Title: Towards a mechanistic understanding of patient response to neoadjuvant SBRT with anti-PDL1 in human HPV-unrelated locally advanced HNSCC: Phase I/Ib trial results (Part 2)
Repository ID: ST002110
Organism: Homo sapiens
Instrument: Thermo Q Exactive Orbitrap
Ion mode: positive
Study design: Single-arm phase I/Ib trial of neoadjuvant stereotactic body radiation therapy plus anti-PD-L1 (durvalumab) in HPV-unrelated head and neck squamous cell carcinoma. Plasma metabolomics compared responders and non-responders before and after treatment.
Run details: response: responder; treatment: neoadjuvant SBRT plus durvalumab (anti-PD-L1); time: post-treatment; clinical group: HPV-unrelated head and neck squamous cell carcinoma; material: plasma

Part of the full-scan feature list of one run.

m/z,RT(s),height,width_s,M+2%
112.063,206,2.8e3,4,-
126.066,206,2.4e3,3,-
70.065,206,2.2e3,5,-
118.050,206,2.0e3,8,-
160.996,207,9.1e3,15,-
119.089,207,2.8e3,23,-
91.006,207,2.0e3,33,-
274.274,207,2.0e3,13,-
453.334,207,1.7e3,6,-
796.616,207,1.6e3,3,-
112.519,207,1.5e3,5,-
140.082,207,7.7e4,3,-
179.093,207,3.1e4,4,-
122.071,207,2.2e4,2,-
85.040,207,1.8e4,3,-
71.060,207,1.6e4,3,-
138.066,207,1.4e4,2,-
149.082,207,9.7e3,3,-
137.082,207,8.6e3,5,-
120.055,207,6.6e3,3,-
359.240,207,6.3e3,5,-
132.035,207,5.9e3,5,-
138.102,207,4.9e3,8,-
798.540,207,3.5e3,6,-
150.103,207,3.3e3,5,-
468.420,207,3.2e3,5,-
268.263,207,3.1e3,6,-
174.090,207,3.1e3,9,-
231.251,207,2.9e3,8,-
132.055,207,2.7e3,11,-
145.033,207,2.2e3,5,-
228.232,207,1.9e3,4,-
242.284,207,1.6e3,6,-
112.896,208,4.9e3,2,-
638.336,208,6.3e4,3,-
724.258,208,3.4e4,3,39
643.292,208,2.8e4,3,-
666.367,208,2.8e4,4,12
621.310,208,2.6e4,3,-
659.265,208,7.6e3,3,-
742.573,208,4.9e3,6,-
684.319,208,4.8e3,2,-
369.428,208,2.7e3,10,-
431.351,209,2.2e3,6,-
202.159,209,2.0e3,5,-
336.326,209,1.1e5,3,-
290.074,209,1.9e3,5,-
137.025,209,1.9e3,3,-
113.107,209,1.1e3,3,-
768.589,210,1.3e4,7,15
794.604,210,9.6e3,8,-
368.425,210,7.6e3,10,-
550.628,210,5.4e3,10,-
744.589,210,5.1e3,4,-
164.143,210,4.5e3,10,-
522.597,210,3.5e3,7,-
601.485,210,3.3e3,11,-
719.628,210,3.0e3,14,-
763.595,210,2.9e3,16,-
371.358,210,1.9e3,3,-
81.045,211,6.7e4,2,-
140.082,211,3.8e4,2,-
95.060,211,2.4e4,2,-
111.522,211,5.1e3,16,-
177.077,211,4.2e3,12,-
131.956,211,2.5e3,7,-
350.326,211,1.6e3,4,-
195.123,212,3.0e3,12,-
123.100,212,1.7e3,8,-
151.097,212,1.7e3,5,-
369.351,212,3.6e4,8,-
781.556,212,1.2e4,4,-
617.475,212,8.3e3,3,-
158.154,212,4.5e3,18,-
106.957,212,3.2e3,5,-
145.127,212,2.7e3,17,-
112.519,212,2.3e3,8,-
615.459,212,2.2e3,4,-
790.621,212,2.1e3,4,-
798.540,212,2.1e3,3,-
512.467,212,1.7e3,5,-
213.142,213,2.2e3,13,-
76.039,213,4.6e3,7,-
144.838,213,1.9e3,6,-
226.035,213,1.9e3,5,-
81.045,214,1.5e5,3,-
113.071,214,1.2e5,5,-
140.082,214,9.6e4,5,-
100.063,214,5.2e4,5,-
179.093,214,3.4e4,8,-
136.022,214,2.0e4,22,-
71.060,214,2.0e4,3,-
166.097,214,1.9e4,11,-
84.057,214,1.2e4,9,-
152.082,214,1.0e4,3,-
72.044,214,9.6e3,5,-
100.039,214,8.5e3,6,-
109.076,214,5.5e3,5,-
94.052,214,4.5e3,4,-
127.086,214,4.5e3,12,-
